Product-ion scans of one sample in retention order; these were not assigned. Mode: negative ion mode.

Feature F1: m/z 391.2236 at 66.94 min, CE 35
Large at m/z 130.0700,164.0507,260.1094.
Medium at m/z 147.0207,216.1143,226.1686,242.2315,277.1925,347.2029,373.2091.
Small at m/z 165.1700,198.0800,208.2331,225.0478,233.0161,322.8390,329.3478,355.3722.

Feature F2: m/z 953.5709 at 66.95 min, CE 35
Large at m/z 823.5550,824.5503.
Medium at m/z 595.1398,596.4366,597.5953,598.5818,605.7108,606.4763,620.4656,693.4997,769.7619,779.5601,806.6888,822.5903.
Small at m/z 580.8762,638.0460,650.5339,668.1752,670.3221,671.5950,694.6484,752.3439,762.6663,770.7722,778.5151,781.1728,782.5815,805.4977.

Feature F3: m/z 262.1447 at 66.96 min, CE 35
Large at m/z 164.0834.
Medium at m/z 147.0208.
Small at m/z 114.0072,244.1055.

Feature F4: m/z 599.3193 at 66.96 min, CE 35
Large at m/z 241.0232,283.2842,284.2969,315.1138,316.0649,419.3298,420.3589.
Medium at m/z 242.0588,285.3298,421.3865.
Small at m/z 243.0360,317.0938,333.2673,555.1237,557.2902.

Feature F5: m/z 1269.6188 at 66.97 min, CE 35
Large at m/z 894.5022,1104.4985,1251.5560,1252.6293.
Medium at m/z 893.5575,895.3203,1005.6062,1060.7183,1061.7604,1105.4608.
Small at m/z 374.3644,563.5164,734.4645,780.5702,886.4725,987.5653,1023.3203,1050.6736,1051.6038,1077.6145,1086.2524,1141.6823,1190.5201,1207.9745,1247.8303.

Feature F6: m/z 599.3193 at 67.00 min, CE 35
Large at m/z 241.0042,283.3187,315.1205,419.2588.
Medium at m/z 284.3181,420.4366.
Small at m/z 223.0058,242.1042,316.1678.

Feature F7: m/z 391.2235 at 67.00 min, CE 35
Large at m/z 129.9699,164.0788,260.1311.
Medium at m/z 208.1625,226.1782,242.1702,277.2722,347.3213.
Small at m/z 147.0476,216.1993,233.1903,243.1882,329.2930,373.4279.

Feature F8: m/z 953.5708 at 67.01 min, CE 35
Large at m/z 780.6520,822.7711,823.5700,824.5465.
Medium at m/z 570.4341,595.6901,596.6231,597.7615,605.6035,606.6182,669.6929,670.4150,671.5700,693.5037,769.5178,770.5862,778.6141,779.7021,805.6065,806.4537.
Small at m/z 481.5400,530.2021,607.4966,723.5220,725.5663,734.9758,846.6165,937.2937.

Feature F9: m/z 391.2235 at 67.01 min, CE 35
Large at m/z 129.9706,164.0480,243.1803,260.1374,261.1313,348.2816.
Medium at m/z 130.9934,147.0308,165.1583,217.2343,242.1318,277.1848,278.2386,330.2553,346.2166,356.0614.
Small at m/z 141.0847,142.0434,206.9234,216.2701,244.1442,333.2787,334.4024,347.4308,357.3873,374.3216,375.2241,376.1634.

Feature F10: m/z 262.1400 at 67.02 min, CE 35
Large at m/z 164.0719.
Medium at m/z 126.0422,146.9391,243.9819.
Small at m/z 218.1609,219.9603,244.9585.

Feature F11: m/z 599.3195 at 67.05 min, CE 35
Large at m/z 241.0178,283.2877,315.1065,419.2892.
Small at m/z 223.0596,581.2746.

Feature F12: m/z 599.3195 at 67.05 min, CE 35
Large at m/z 241.0939,283.3226,315.1065,419.3049.
Medium at m/z 420.3967.
Small at m/z 223.0707,316.2516.

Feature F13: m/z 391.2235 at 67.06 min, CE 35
Large at m/z 129.9907,131.0119,163.9859,164.9494,260.0958,261.1356.
Medium at m/z 147.0167,147.9509,226.2145,234.2597,242.1272,243.2879,277.1214,278.1987,347.3775,348.3770,356.1444.
Small at m/z 208.2080,215.0753,216.2079,225.1139,227.2309,304.3399,330.3386,346.1192,374.4370.

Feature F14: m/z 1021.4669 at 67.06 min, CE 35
Large at m/z 977.4728.

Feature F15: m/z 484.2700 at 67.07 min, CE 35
Large at m/z 424.2726,448.1359.
Medium at m/z 466.2678.
Small at m/z 280.1473,400.4248,404.3164,425.2294,446.1624,449.2829.

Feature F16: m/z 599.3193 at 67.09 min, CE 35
Large at m/z 240.9745,283.2806,315.1527,419.3340.
Small at m/z 222.9646.

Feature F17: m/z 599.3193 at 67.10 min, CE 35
Large at m/z 241.0897,283.3361,315.1624,419.2987.
Medium at m/z 420.2944.
Small at m/z 223.0588,242.1389,316.1235.

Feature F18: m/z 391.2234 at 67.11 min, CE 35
Large at m/z 130.0118,164.0132,164.9298,260.1158,261.1684,348.3326.
Medium at m/z 131.0568,146.9119,147.9401,208.1434,226.0854,227.1464,242.0950,243.1044,277.3169,330.3893.
Small at m/z 116.0165,199.1309,278.2516,329.2528,345.9344,346.7755,374.2786.

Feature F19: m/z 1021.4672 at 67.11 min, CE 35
Large at m/z 977.5190.

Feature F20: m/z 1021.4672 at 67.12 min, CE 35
Large at m/z 978.4974.
Small at m/z 849.5151.

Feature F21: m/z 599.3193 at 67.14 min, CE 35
Large at m/z 240.9934,283.2990,315.0641,419.3559.
Small at m/z 222.9734.

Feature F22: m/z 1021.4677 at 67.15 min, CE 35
Large at m/z 977.4685.

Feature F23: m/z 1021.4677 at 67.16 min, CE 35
Large at m/z 978.5067.
Medium at m/z 977.4883.
Small at m/z 960.4097.

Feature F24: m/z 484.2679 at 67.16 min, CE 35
Large at m/z 424.3520,448.1792.
Small at m/z 445.9955,449.2046,465.7304.

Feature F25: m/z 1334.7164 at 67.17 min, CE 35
Large at m/z 848.5276,1316.6836.
Medium at m/z 749.5215,1047.4192,1091.3721,1108.7012,1217.5079,1272.6176.
Small at m/z 638.3053,735.7668,763.3478,910.7361,992.6505,1290.6387.

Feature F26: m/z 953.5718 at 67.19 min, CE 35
Large at m/z 778.5019,822.5345.
Medium at m/z 605.5707,669.4081,692.4684,768.5661,804.5323.
Small at m/z 300.0326,471.4238,492.3257,577.6306,595.5225,596.3655,674.5781,780.4898,909.8641.

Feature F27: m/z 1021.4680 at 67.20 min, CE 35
Large at m/z 977.7157,978.5370.

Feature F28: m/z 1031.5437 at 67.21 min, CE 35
Large at m/z 787.4578,902.5363,1013.5178.
Small at m/z 472.2067,543.5156,657.6780,873.5580,969.3918,987.4246.

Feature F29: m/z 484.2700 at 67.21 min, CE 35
Large at m/z 424.2580,448.2509.
Small at m/z 199.0287,446.3305,447.2608,449.2529.

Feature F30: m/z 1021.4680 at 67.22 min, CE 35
Large at m/z 978.6453,979.5093.
Medium at m/z 977.5515.
Small at m/z 515.4216,894.5701,959.5283.

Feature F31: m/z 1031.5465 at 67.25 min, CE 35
Large at m/z 787.4188,902.5778,1013.4004.
Medium at m/z 528.4249,969.6248,987.6355.
Small at m/z 390.3662,415.3900,433.3305,472.0972,543.4403,646.6304,657.5933,917.7078,1007.1627,1016.3500.

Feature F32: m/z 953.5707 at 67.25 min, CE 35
Large at m/z 822.6075.
Medium at m/z 593.5864,595.4852,605.5309,661.3973,669.5047,692.6938,768.5154,778.3535,804.5909.
Small at m/z 521.5353,570.2906,577.7025,579.1569,596.4581,610.4618,619.5493,648.6785,665.2310,706.4084,750.2885,771.1497,823.5334,824.2636,897.0790,909.7465,917.6166,935.7822.

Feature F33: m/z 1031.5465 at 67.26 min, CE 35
Large at m/z 788.5665,902.5607,903.5757,1014.5182.
Medium at m/z 743.3870,787.5176,987.9490,1013.5430.
Small at m/z 315.1716,391.3467,395.1407,488.3866,519.3711,528.4559,543.2510,544.3668,558.3165,562.5690,612.4928,658.5876,774.4768,856.1938,858.3293,884.6443,900.7435,970.3717,988.8230,996.1620.

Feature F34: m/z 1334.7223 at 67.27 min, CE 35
Large at m/z 848.5343.
Medium at m/z 1047.6158,1091.3699,1108.8867,1272.8232,1316.6887.
Small at m/z 763.6672,980.3224,993.6130.

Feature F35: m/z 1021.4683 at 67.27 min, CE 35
Large at m/z 978.5763,979.5461.
Small at m/z 893.5742,894.6078,977.5752.

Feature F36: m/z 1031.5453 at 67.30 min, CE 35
Large at m/z 902.4972,1013.5432.
Medium at m/z 787.5017,987.7496.
Small at m/z 372.2525,390.3474,528.5342,543.4238,743.4969,804.4725,903.4164,969.4133.

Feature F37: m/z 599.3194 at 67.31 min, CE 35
Large at m/z 241.0231,283.2662,284.2914,315.1125,316.1585,419.3071,420.3018.
Medium at m/z 242.0589,285.3478,317.2224,421.3519.
Small at m/z 223.0446,224.0716,242.9670,539.1457,565.1979,583.5133.

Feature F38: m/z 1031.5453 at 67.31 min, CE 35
Large at m/z 902.4989,903.5732,1014.3567.
Medium at m/z 787.6675,788.5488,1000.5549.
Small at m/z 390.4313,413.3693,488.3378,560.8192,578.4875,612.4457,640.4294,785.2012,805.1483,970.8318,988.6174,996.7734.

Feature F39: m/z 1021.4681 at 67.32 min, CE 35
Large at m/z 979.6252.
Medium at m/z 978.4943.
Small at m/z 756.8838,977.0299.

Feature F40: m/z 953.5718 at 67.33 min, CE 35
Large at m/z 822.5154.
Medium at m/z 315.1374,471.3329,474.3431,536.7141,570.2026,579.4849,593.9599,595.4279,669.4285,778.4455,780.6008,804.4711,823.6408,824.4786,936.0825,942.3223.
Small at m/z 340.1663,392.3506,523.4937,529.4348,538.3915,605.3506,663.5571,779.2696,917.3858,919.0053,924.1891.

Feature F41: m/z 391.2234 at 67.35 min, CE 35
Large at m/z 129.9992,164.0027,242.0897,260.1062.
Medium at m/z 147.0319,225.7943,243.1734,277.2810,347.3375.
Small at m/z 208.0613,233.2672,329.2574,373.2183.

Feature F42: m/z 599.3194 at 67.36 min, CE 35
Large at m/z 241.0373,283.2910,284.2831,315.0629,316.1002,420.3174.
Medium at m/z 242.0518,317.0920,421.2966.
Small at m/z 223.0989,565.3360.

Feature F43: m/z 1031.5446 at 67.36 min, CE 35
Large at m/z 902.4252,903.5935,1014.5770.
Medium at m/z 543.3369,787.5931,788.5608,1013.7416.
Small at m/z 390.4250,511.4475,529.5961,639.9723,646.8942,657.3322,766.3306,884.9501,928.3711,988.1425,988.8369.

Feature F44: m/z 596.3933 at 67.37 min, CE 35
Large at m/z 536.4905.
Medium at m/z 559.9958.
Small at m/z 527.7651.

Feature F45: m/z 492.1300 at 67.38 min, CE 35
Large at m/z 454.2407,456.3117.
Medium at m/z 445.5410,455.1748.
Small at m/z 344.0492,411.9627,419.3130,448.0714,457.2896.

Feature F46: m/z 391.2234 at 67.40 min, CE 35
Large at m/z 130.0199,242.1016,260.1216.
Medium at m/z 163.9858,277.2437,347.3632.
Small at m/z 146.8418,208.2457,216.1603,226.1937,243.1989,329.3488,373.2235.

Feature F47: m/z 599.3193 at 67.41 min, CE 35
Large at m/z 241.0183,283.3181,284.2664,315.0652,316.0358,419.3393,420.2667.
Medium at m/z 242.0228,285.3410,317.1144,421.3651.
Small at m/z 223.0011,373.3621,438.4843.

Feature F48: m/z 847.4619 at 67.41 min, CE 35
Large at m/z 714.4719,732.5613.
Medium at m/z 243.1715,473.2065,505.3843,775.4547,800.9799,803.5643.
Small at m/z 260.0381,307.2606,353.0969,488.2398,635.1975,638.0294,716.4012,772.3270,780.4506,811.1367.

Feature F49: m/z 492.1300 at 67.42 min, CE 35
Large at m/z 454.1569,455.7851,456.4041.
Medium at m/z 295.3328,445.3755,457.3036.
Small at m/z 345.1733,377.8611,407.9593,433.8108,437.4956,446.3471,471.3038,474.2221,477.0666.

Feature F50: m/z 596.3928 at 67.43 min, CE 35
Large at m/z 536.4445.
Medium at m/z 549.9820,560.0846.
Small at m/z 522.9016,552.2742.

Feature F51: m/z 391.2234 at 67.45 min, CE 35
Large at m/z 130.0912,242.1905,260.1098.
Medium at m/z 164.0077,277.2199,347.2650.
Small at m/z 147.0372,216.1233,226.1588,233.2130,243.2420,329.2213,373.2866.

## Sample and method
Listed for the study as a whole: food metagenome, blank sample
MS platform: LTQ-FT (Thermo Fisher Scientific)
This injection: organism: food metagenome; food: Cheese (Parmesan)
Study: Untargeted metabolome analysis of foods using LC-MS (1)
